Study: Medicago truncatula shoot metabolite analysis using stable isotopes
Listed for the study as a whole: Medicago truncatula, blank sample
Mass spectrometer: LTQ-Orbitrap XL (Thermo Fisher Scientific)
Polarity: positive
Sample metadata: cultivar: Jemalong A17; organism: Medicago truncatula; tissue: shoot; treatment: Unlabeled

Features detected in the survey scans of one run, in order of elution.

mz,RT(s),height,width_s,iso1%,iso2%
196.155,829,5.6e5,12,9,-
798.289,829,4.4e5,10,32,9
402.198,829,3.1e5,10,15,-
781.262,829,2.7e5,10,28,10
151.097,829,2.3e5,12,8,-
272.124,829,1.9e5,16,12,-
366.170,829,1.9e5,10,13,-
803.244,829,1.8e5,12,39,-
410.108,829,1.1e5,12,31,-
168.123,829,1.1e5,12,-,-
307.123,831,1.9e5,12,14,-
328.083,831,1.1e5,8,-,-
342.140,831,1.0e5,12,-,-
348.129,833,2.7e5,12,16,-
102.034,833,2.4e5,94,-,-
538.128,833,1.9e5,10,18,7
181.074,833,1.5e5,10,20,-
314.145,833,1.4e5,8,-,-
277.049,833,1.4e5,12,16,-
361.140,833,1.3e5,10,24,-
320.109,835,4.2e5,11,14,-
171.149,835,3.8e5,732,-,-
174.055,835,1.2e5,9,-,-
125.986,837,3.4e5,80,-,-
194.118,837,1.4e5,17,-,-
184.003,837,9.7e4,58,-,-
322.129,840,3.7e5,9,-,-
167.013,840,3.5e5,111,-,-
298.150,840,2.6e5,11,11,-
206.103,840,1.2e5,9,-,-
219.098,840,1.2e5,11,-,-
470.031,842,1.8e5,11,-,-
146.081,842,1.0e5,11,-,-
310.186,844,3.8e5,10,14,-
160.555,844,2.8e5,7,-,-
351.097,844,1.1e5,9,-,-
173.563,844,9.7e4,9,-,-
284.171,846,6.2e5,10,10,-
287.111,846,5.4e5,10,14,-
163.060,846,5.4e5,8,9,-
312.202,846,4.8e5,8,13,-
151.549,846,4.6e5,6,16,-
145.050,846,2.8e5,8,9,-
105.091,846,2.2e5,8,-,-
264.105,846,1.5e5,8,-,-
265.129,846,9.9e4,15,-,-
307.070,848,5.3e5,16,11,-
172.063,848,3.7e5,14,18,-
375.160,848,2.0e5,8,38,-
486.216,848,1.4e5,8,-,-
529.182,850,6.3e5,10,20,-
151.549,850,6.2e5,8,12,-
160.555,850,5.9e5,12,11,-
575.258,850,5.3e5,8,51,-
285.083,850,3.8e5,10,12,-
498.140,850,3.5e5,8,18,-
546.172,850,2.8e5,10,19,-
469.187,850,2.5e5,8,16,-
489.193,850,2.1e5,8,-,-
268.176,850,1.8e5,12,11,-
462.256,850,1.7e5,8,-,-
361.133,850,1.3e5,8,-,-
267.082,850,1.2e5,12,13,-
313.088,850,1.2e5,12,13,-
250.078,850,1.1e5,10,-,-
261.074,850,1.0e5,8,-,-
237.087,852,2.0e5,10,12,-
322.035,852,1.7e5,12,-,-
324.061,852,9.7e4,16,-,-
364.123,854,3.1e5,10,15,-
261.156,854,2.6e5,10,16,-
180.088,854,1.5e5,10,-,-
190.071,856,1.3e5,12,-,-
458.160,858,3.3e5,10,23,-
438.143,861,5.6e5,11,16,-
100.112,861,2.5e5,11,-,-
298.150,861,1.1e5,13,-,-
305.121,863,6.9e5,11,12,-
300.166,863,5.2e5,9,13,-
300.108,863,3.9e5,15,15,-
383.131,863,2.4e5,9,15,-
372.129,863,2.1e5,9,17,-
121.086,863,1.0e5,9,-,-
269.088,865,5.8e5,11,10,-
158.081,865,3.8e5,11,-,-
320.134,865,3.1e5,9,13,-
291.070,865,2.5e5,11,-,-
342.116,865,2.3e5,11,14,-
217.155,865,1.5e5,11,-,-
360.133,865,1.5e5,11,-,-
211.072,865,1.4e5,13,11,-
138.055,865,1.4e5,15,8,-
232.980,865,1.3e5,46,-,-
267.144,869,2.1e5,11,12,-
289.126,869,1.2e5,11,-,-
286.140,872,2.5e5,14,14,-
372.151,872,1.2e5,9,11,-
325.113,872,1.1e5,11,-,-
261.091,874,4.8e5,11,9,-
458.160,874,2.0e5,14,28,-
354.176,874,2.0e5,9,-,-
335.145,874,1.1e5,11,-,-
328.161,876,2.1e5,11,14,-
308.134,878,4.0e5,11,10,-
313.090,878,1.5e5,11,-,-
390.104,878,1.2e5,9,-,-
202.987,878,1.0e5,12,-,-
369.140,881,1.7e5,12,13,-
298.150,881,1.3e5,9,-,-
399.187,881,1.0e5,9,-,-
319.137,883,3.7e5,9,11,-
297.155,883,2.4e5,9,-,-
342.213,883,1.9e5,9,12,-
297.109,883,1.2e5,11,-,-
135.102,883,9.7e4,9,-,-
312.129,885,4.4e5,11,13,-
263.096,885,1.5e5,11,-,-
317.085,885,1.0e5,11,-,-
253.129,887,6.7e5,11,11,-
342.140,887,5.0e5,11,14,-
144.048,887,4.8e5,11,5,-
275.110,887,4.0e5,29,11,-
270.155,887,3.8e5,11,10,-
347.095,887,1.6e5,11,11,-
325.113,887,1.4e5,13,-,-
325.150,887,1.3e5,9,-,-
307.103,887,1.2e5,11,-,-
163.097,887,1.0e5,9,-,-
320.109,890,3.6e5,11,12,-
305.087,890,1.5e5,11,-,-
245.096,892,3.4e5,11,8,-
327.069,892,2.3e5,11,13,18
372.187,892,2.1e5,11,-,-
391.088,892,1.3e5,11,17,-
386.166,894,3.6e5,11,16,-
438.143,894,1.7e5,11,-,-
279.091,894,1.4e5,15,-,-
391.122,894,1.3e5,13,-,-
190.108,894,1.1e5,11,-,-
313.090,896,5.8e5,11,14,-
336.166,896,2.2e5,11,17,-
111.044,896,1.7e5,11,-,-
273.097,896,1.7e5,11,-,-
361.140,896,1.5e5,9,-,-
181.074,896,1.5e5,9,-,-
457.132,898,1.5e5,11,19,-
255.087,898,1.4e5,11,15,-
185.544,898,1.2e5,11,-,-
121.086,900,2.5e5,9,-,-
325.090,900,1.1e5,11,15,-
305.077,903,3.3e5,11,15,-
269.125,903,1.8e5,11,12,-
125.986,905,3.3e5,147,-,-
416.374,905,1.3e5,125,-,-
436.343,907,3.8e5,127,31,5
390.176,907,1.2e5,9,18,-
237.087,909,2.8e5,11,10,-
588.217,909,2.0e5,11,26,-
120.081,909,1.8e5,9,-,-
195.088,911,6.1e5,55,-,-
470.187,913,1.4e5,8,-,-
319.137,915,6.2e5,20,14,-
416.213,915,4.3e5,9,17,-
166.081,915,3.9e5,9,-,-
456.187,915,2.6e5,8,28,-
289.092,915,2.3e5,10,-,-
311.074,915,1.9e5,14,13,-
313.090,915,1.6e5,10,-,-
534.192,917,4.0e5,7,28,-
250.039,917,3.2e5,13,10,-
421.169,917,3.2e5,7,-,-
103.054,917,2.5e5,9,-,-
492.191,917,2.4e5,7,24,-
369.113,917,2.0e5,9,18,-
410.193,917,1.9e5,9,20,-
556.364,917,1.8e5,9,24,-
349.093,917,1.5e5,9,-,-
131.049,917,1.4e5,9,-,-
432.223,917,1.2e5,9,-,-
148.076,917,9.8e4,9,-,-
149.060,919,4.5e5,9,14,-
462.234,919,3.6e5,9,22,-
166.078,919,2.8e5,7,-,-
166.095,919,2.6e5,9,-,-
166.096,919,2.6e5,9,-,-
345.070,919,2.2e5,12,14,-
166.097,919,2.1e5,7,-,-
166.076,919,2.0e5,11,-,-
166.068,919,2.0e5,7,-,-
166.104,919,1.8e5,7,-,-
166.074,919,1.6e5,11,-,-
166.100,919,1.5e5,11,-,-
485.214,919,1.5e5,9,-,-
166.064,919,1.4e5,9,-,-
166.072,919,1.4e5,13,-,-
454.171,919,1.2e5,9,21,-
166.109,919,1.1e5,7,-,-
166.055,919,1.1e5,7,-,-
166.057,919,1.0e5,7,-,-
166.125,919,1.0e5,7,-,-
547.251,921,2.2e5,7,21,-
166.075,921,1.3e5,11,-,-
166.108,921,1.3e5,9,-,-
498.129,921,1.1e5,7,-,-
382.171,922,3.1e5,9,17,-
520.230,922,1.7e5,7,29,-
404.153,922,1.5e5,9,-,-
187.542,924,2.7e5,11,13,-
456.144,924,1.6e5,11,20,-
377.132,924,1.5e5,9,-,-
379.055,924,1.1e5,11,-,-
611.180,924,9.7e4,7,-,-
342.213,926,2.7e5,13,14,-
231.050,926,2.5e5,9,9,-
277.092,926,2.5e5,9,16,-
314.181,926,2.3e5,19,11,-
340.161,926,2.2e5,9,13,-
127.039,926,2.0e5,11,-,-
334.150,926,1.5e5,9,-,-
606.225,926,1.2e5,9,-,-
200.092,928,4.7e5,5,-,-
297.155,928,1.0e5,17,-,-
230.139,930,3.2e5,8,14,-
233.150,930,2.2e5,8,-,-
386.166,932,1.6e5,12,16,-
286.075,932,1.0e5,10,-,-
507.184,933,5.7e5,12,25,-
240.181,933,4.3e5,12,10,-
219.134,933,2.5e5,10,-,-
195.123,933,2.4e5,12,7,-
222.074,933,2.3e5,10,12,-
209.092,933,1.4e5,10,-,-
328.161,933,9.7e4,10,-,-
237.087,936,2.9e5,10,11,-
298.150,936,1.4e5,10,11,-
344.138,938,4.9e5,10,13,6
349.093,938,2.9e5,10,13,-
316.085,938,1.5e5,10,-,-
392.192,938,1.4e5,8,-,-
195.088,940,5.8e5,12,-,-
384.115,940,3.8e5,10,16,-
246.145,940,1.5e5,8,-,-
126.055,940,1.4e5,10,-,-
363.142,942,3.1e5,10,13,-
408.129,944,1.1e5,8,-,-
377.132,945,3.7e5,10,17,-
342.176,945,1.5e5,9,-,-
337.140,945,1.3e5,10,-,-
385.161,945,1.2e5,10,-,-
227.103,947,3.5e5,11,13,-
312.166,947,2.4e5,9,16,-
260.161,947,1.4e5,9,-,-
317.121,947,1.0e5,9,-,-
236.116,947,9.8e4,7,-,-
340.101,951,6.7e5,11,16,-
156.066,951,5.8e5,11,7,2
461.211,951,5.4e5,7,21,-
319.137,951,3.2e5,9,11,-
199.050,951,2.5e5,11,19,-
265.176,951,2.0e5,9,12,-
314.181,951,1.9e5,9,13,-
150.050,951,1.7e5,9,-,-
159.055,951,1.5e5,9,16,-
342.213,951,1.4e5,9,-,-
559.212,951,1.4e5,7,-,-
402.071,951,1.3e5,11,13,-
318.119,951,1.2e5,11,12,-
187.542,951,1.2e5,11,-,-
652.257,951,1.1e5,7,30,-
288.092,951,1.0e5,7,-,-
307.093,953,5.0e5,16,14,-
456.144,953,2.7e5,9,22,-
336.093,953,1.9e5,12,33,-
301.056,953,1.8e5,12,12,-
432.187,954,1.9e5,7,19,-
285.108,954,1.3e5,9,-,-
125.107,954,1.2e5,82,-,-
341.048,954,9.9e4,12,-,-
339.129,956,9.8e4,9,-,-
240.051,958,1.0e5,11,-,-
471.112,960,1.7e5,9,21,-
281.124,960,1.1e5,9,-,-
331.102,960,9.9e4,15,-,-
195.088,961,6.6e5,41,-,-
298.150,961,2.9e5,9,11,-
233.150,961,2.7e5,8,-,-
138.055,961,1.1e5,26,-,-
1013.948,961,1.1e5,10,105,-
189.124,963,2.1e5,10,-,-
391.135,963,1.1e5,10,-,-
326.145,965,2.0e5,10,13,-
316.085,965,1.9e5,8,-,-
746.236,967,3.3e5,10,28,7
242.064,967,1.9e5,12,-,-
266.142,967,1.3e5,19,-,-
668.224,967,1.0e5,10,-,-
202.071,967,1.0e5,12,-,-
318.155,969,5.3e5,10,17,-
254.160,969,5.1e5,10,10,-
374.170,969,4.6e5,8,43,-
321.086,969,4.4e5,10,13,-
179.071,969,4.4e5,10,17,-
163.060,969,3.6e5,10,8,-
158.557,969,3.3e5,10,10,-
167.563,969,3.0e5,10,16,-
557.213,969,2.9e5,8,-,-
237.134,969,2.8e5,10,-,-
495.242,969,2.5e5,8,-,-
289.126,969,2.3e5,10,-,-
219.123,969,2.1e5,10,-,-
526.172,969,1.7e5,8,-,-
139.531,969,1.6e5,10,-,-
267.144,969,1.6e5,10,-,-
145.050,969,1.5e5,14,-,-
130.526,969,1.4e5,10,-,-
453.172,969,1.3e5,10,-,-
284.171,969,1.1e5,10,-,-
574.203,969,1.0e5,8,-,-
279.988,969,1.0e5,10,-,-
355.100,971,1.2e5,8,-,-
325.186,971,1.0e5,14,-,-
356.156,973,5.9e5,10,16,-
361.111,973,2.5e5,10,17,-
321.118,973,1.9e5,10,14,-
303.108,973,1.2e5,10,-,-
158.081,975,6.7e5,8,-,-
166.086,975,4.0e5,77,-,-
339.129,975,2.6e5,11,13,-
135.102,975,2.6e5,6,-,-
243.183,975,1.4e5,8,-,-
482.160,975,1.3e5,10,24,-
228.123,977,5.0e5,9,12,-
424.255,977,2.0e5,9,-,-
456.144,979,2.9e5,10,22,-
546.253,979,1.1e5,8,25,-
231.171,981,1.1e5,8,13,-
247.129,981,9.9e4,17,-,-
335.111,982,5.7e5,9,12,8
615.285,982,4.9e5,6,29,-
610.329,982,4.6e5,6,27,-
316.128,982,4.5e5,6,26,-
381.107,982,4.0e5,9,13,-
350.066,982,2.4e5,8,-,-
414.084,982,2.3e5,9,14,-
321.113,982,1.9e5,9,-,-
492.176,982,1.8e5,8,26,-
261.145,982,1.6e5,8,-,-
370.244,982,1.5e5,9,17,-
464.202,982,1.4e5,6,40,-
117.091,982,1.3e5,8,-,-
700.262,982,1.2e5,6,-,-
710.231,982,1.1e5,6,-,-
298.100,982,1.1e5,6,-,-
267.134,982,1.0e5,8,-,-
398.098,982,1.0e5,9,-,-
246.592,983,1.1e5,8,-,-
176.041,983,1.0e5,9,-,-
140.071,987,1.9e5,17,9,-
112.076,987,1.5e5,14,-,-
139.544,987,1.0e5,15,-,-
368.156,987,9.8e4,14,21,-
203.139,989,4.3e5,11,9,-
180.063,989,2.5e5,16,8,-
540.202,989,1.4e5,14,27,-
337.090,989,1.2e5,10,-,-
342.716,989,1.1e5,8,-,-
353.135,993,2.4e5,10,-,-
233.077,993,1.6e5,11,-,-
682.240,993,1.0e5,11,-,-
428.141,993,1.0e5,10,11,-
102.034,995,2.8e5,130,-,-
167.013,997,4.0e5,156,-,-
221.139,997,1.2e5,9,-,-
185.117,997,1.1e5,9,-,-
442.165,999,5.2e5,11,21,-
456.144,999,2.9e5,13,21,-
228.051,999,1.3e5,13,8,-
354.140,999,1.0e5,16,14,-
321.118,1002,3.1e5,11,14,-
303.108,1002,2.5e5,11,-,-
216.123,1002,1.7e5,9,-,-
302.208,1002,9.8e4,9,-,-
453.197,1002,9.7e4,9,-,-
340.114,1004,5.6e5,11,15,-
305.077,1004,4.5e5,11,15,-
323.088,1004,4.0e5,11,18,-
361.111,1004,2.9e5,11,13,-
345.070,1004,2.1e5,11,14,-
339.129,1004,1.5e5,13,13,-
335.134,1004,1.3e5,22,-,-
331.100,1006,5.3e5,11,11,-
249.061,1006,4.0e5,11,10,-
309.118,1006,1.8e5,11,-,-
215.063,1006,1.2e5,9,-,-
231.050,1006,1.1e5,11,-,-
426.571,1008,1.6e5,9,39,-
483.209,1008,1.4e5,11,-,-
203.555,1008,1.1e5,11,-,-
353.135,1010,1.1e5,11,-,-
370.171,1015,3.3e5,13,14,-
